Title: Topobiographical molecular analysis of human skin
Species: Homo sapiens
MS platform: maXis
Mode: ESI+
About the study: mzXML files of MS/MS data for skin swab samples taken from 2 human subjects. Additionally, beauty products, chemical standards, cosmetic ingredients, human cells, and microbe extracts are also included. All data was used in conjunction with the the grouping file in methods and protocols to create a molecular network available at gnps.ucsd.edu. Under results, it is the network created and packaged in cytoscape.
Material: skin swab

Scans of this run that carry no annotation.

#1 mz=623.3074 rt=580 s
[621.7115,100]
[620.6862,26]
[585.6950,19]
[283.3453,18]
[603.6899,16]
[111.1091,15]
[124.1252,15]
[214.7906,14]
[177.2000,13]
[579.9431,12]
[201.2393,12]
[279.3356,12]
[589.8610,12]
[164.8853,11]
[196.2265,11]
[412.6506,11]
[578.7990,11]
[592.2543,11]
[607.8876,11]
[617.3486,11]
[169.1932,10]
[255.3150,10]
[335.3740,10]

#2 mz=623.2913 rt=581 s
[621.7086,100]
[619.6975,18]
[620.6920,16]
[354.4382,13]
[177.2030,13]
[591.8803,11]
[365.3757,10]
[211.8105,9]
[123.1202,9]
[163.1737,8]
[241.2584,8]
[175.2217,8]
[423.4810,8]
[149.1527,8]
[251.8156,8]
[273.3091,8]
[525.1970,8]
[579.9385,8]
[95.1089,7]
[99.0473,7]
[109.1307,7]
[211.2321,7]
[223.2760,7]
[568.8281,7]
[603.7012,7]

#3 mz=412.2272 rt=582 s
[177.2015,100]
[105.0982,21]
[201.2384,11]
[377.4323,9]
[273.3406,9]
[178.2045,8]
[195.2236,6]
[273.2040,5]
[395.4642,4]
[111.1130,3]

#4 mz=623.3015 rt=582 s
[621.7091,100]
[620.6951,34]
[183.2138,21]
[417.4554,21]
[390.0161,16]
[603.6534,15]
[119.1616,14]
[438.1510,13]
[551.5999,13]
[105.0986,13]
[463.6646,13]
[619.7307,13]
[620.9194,13]
[129.1380,12]
[201.2323,12]
[401.4774,12]
[581.8220,12]
[602.7001,12]
[577.8280,11]
[579.9573,11]
[580.4507,11]
[602.7986,11]
[619.8734,11]
[106.1021,11]
[205.2312,11]
[261.2663,11]

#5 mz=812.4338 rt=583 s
[177.2019,100]
[577.6642,55]
[273.3412,47]
[377.4319,44]
[201.2391,43]
[810.2014,42]
[777.8974,42]
[111.1128,40]
[601.7016,39]
[795.9194,35]
[105.0985,33]
[401.4698,33]
[473.5708,29]
[129.1366,26]
[417.4551,24]
[673.8052,21]
[578.6720,21]
[809.2133,21]
[796.9155,21]
[418.4521,20]
[602.6996,20]
[101.1226,18]
[545.5806,18]
[810.1203,18]
[778.8986,16]
[809.9817,16]
[378.4372,16]
[345.3612,15]
[255.3219,14]
[202.2425,13]
[529.7004,13]
[395.4640,13]
[474.5803,13]
[505.5553,11]
[595.6925,11]
[596.7108,10]

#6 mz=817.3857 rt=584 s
[177.2006,100]
[105.0997,71]
[365.3656,65]
[695.8022,57]
[111.1132,48]
[577.6669,44]
[201.2381,41]
[545.5836,41]
[599.6663,40]
[441.4887,35]
[129.1337,30]
[123.1206,29]
[377.4305,26]
[178.2051,24]
[495.5717,23]
[602.7195,21]
[745.8053,21]
[442.4957,19]
[101.1255,19]
[814.1492,19]
[183.2168,19]
[401.4609,19]
[815.1549,18]
[106.1001,17]
[165.1920,16]
[674.8480,16]
[202.2436,15]
[345.3465,15]
[521.5320,15]
[378.4355,15]
[546.5848,15]
[399.4379,14]
[205.2143,14]
[366.3772,14]
[746.8175,14]
[799.9415,14]

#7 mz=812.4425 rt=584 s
[177.2025,100]
[105.0988,94]
[377.4348,55]
[201.2363,47]
[273.3422,47]
[111.1136,44]
[810.2039,38]
[577.6638,37]
[795.9115,33]
[401.4720,32]
[777.8929,32]
[417.4493,32]
[601.7021,29]
[602.7145,26]
[809.1971,24]
[796.9260,24]
[129.1389,23]
[473.5727,22]
[441.4909,20]
[123.1204,19]
[378.4335,18]
[578.6617,18]
[183.2177,14]
[202.2408,14]
[641.7327,13]
[101.1226,13]
[505.5626,12]
[545.5822,12]
[809.9968,12]
[723.8157,11]
[799.9419,10]
[106.1021,10]
[474.5697,10]
[495.5731,10]
[527.6962,10]
[724.8057,10]

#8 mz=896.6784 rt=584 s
[177.2001,100]
[377.4306,80]
[894.9556,60]
[378.4347,55]
[577.6614,51]
[817.9036,41]
[723.7963,39]
[813.1359,37]
[705.7985,33]
[273.3442,30]
[521.5519,30]
[618.8324,30]
[221.2717,29]
[777.8860,29]
[115.1472,28]
[288.2407,28]
[496.6896,28]
[893.2784,28]
[525.7352,27]
[894.0085,27]

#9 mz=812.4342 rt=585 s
[177.2014,100]
[201.2372,67]
[377.4355,61]
[273.3419,52]
[417.4481,50]
[111.1135,47]
[401.4673,45]
[777.8932,33]
[105.0980,30]
[577.6706,29]
[545.5801,26]
[795.9169,26]
[601.7001,25]
[183.2154,20]
[473.5711,19]
[578.6663,18]
[255.3197,18]
[495.5681,18]
[441.4885,17]
[178.2070,15]
[602.7077,15]
[673.8025,15]
[810.1146,15]
[101.1229,14]
[810.1888,14]
[778.9062,13]
[796.9249,13]
[579.6726,13]
[402.4745,12]
[378.4378,12]
[112.1144,12]
[129.1326,11]
[274.3426,11]
[418.4550,11]
[102.1229,10]
[395.4509,10]

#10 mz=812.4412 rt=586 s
[177.2021,100]
[273.3414,50]
[401.4682,45]
[377.4342,43]
[111.1126,39]
[105.0992,35]
[601.7024,35]
[201.2390,33]
[795.9133,22]
[129.1358,19]
[796.9213,19]
[578.6741,19]
[577.6656,17]
[178.2033,17]
[417.4489,17]
[473.5735,16]
[777.9018,16]
[545.5792,15]
[101.1233,15]
[255.3177,15]
[378.4390,14]
[441.4835,13]
[810.1926,13]
[402.4741,10]
[418.4600,10]
[797.9240,10]
[809.1985,10]
[123.1207,9]
[202.2397,9]
[383.4459,9]
[778.9034,8]
[137.1819,8]
[695.8056,8]
[623.6987,8]
[673.8035,8]
[602.7235,7]

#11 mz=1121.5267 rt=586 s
[545.5750,100]
[745.8161,82]
[201.2379,71]
[746.8137,59]
[177.2016,52]
[1001.1433,48]
[799.9088,47]
[599.6538,46]
[1118.2607,43]
[1119.2872,42]
[1000.1221,33]
[800.8842,30]
[600.6523,28]
[137.1810,24]
[378.4472,24]
[1101.3055,24]
[441.5340,22]
[683.7737,22]
[1002.1578,22]
[1117.2927,22]
[277.3152,21]
[773.3358,21]
[946.0267,21]
[1119.1229,20]
[111.1121,19]
[477.5222,19]
[546.5802,19]
[952.1019,19]
[980.1350,19]
[1119.9097,19]
[345.3650,18]
[377.4336,18]
[611.1630,18]
[1116.7173,18]
[384.4390,17]
[105.0951,16]

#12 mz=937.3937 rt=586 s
[105.1028,100]
[223.2731,88]
[355.1088,88]
[817.9208,84]
[823.4672,84]
[873.6731,84]
[497.6918,80]
[512.5039,80]
[902.7090,80]
[165.1971,76]
[275.2920,76]
[822.4117,76]
[177.1994,72]
[377.4201,72]
[721.7878,60]
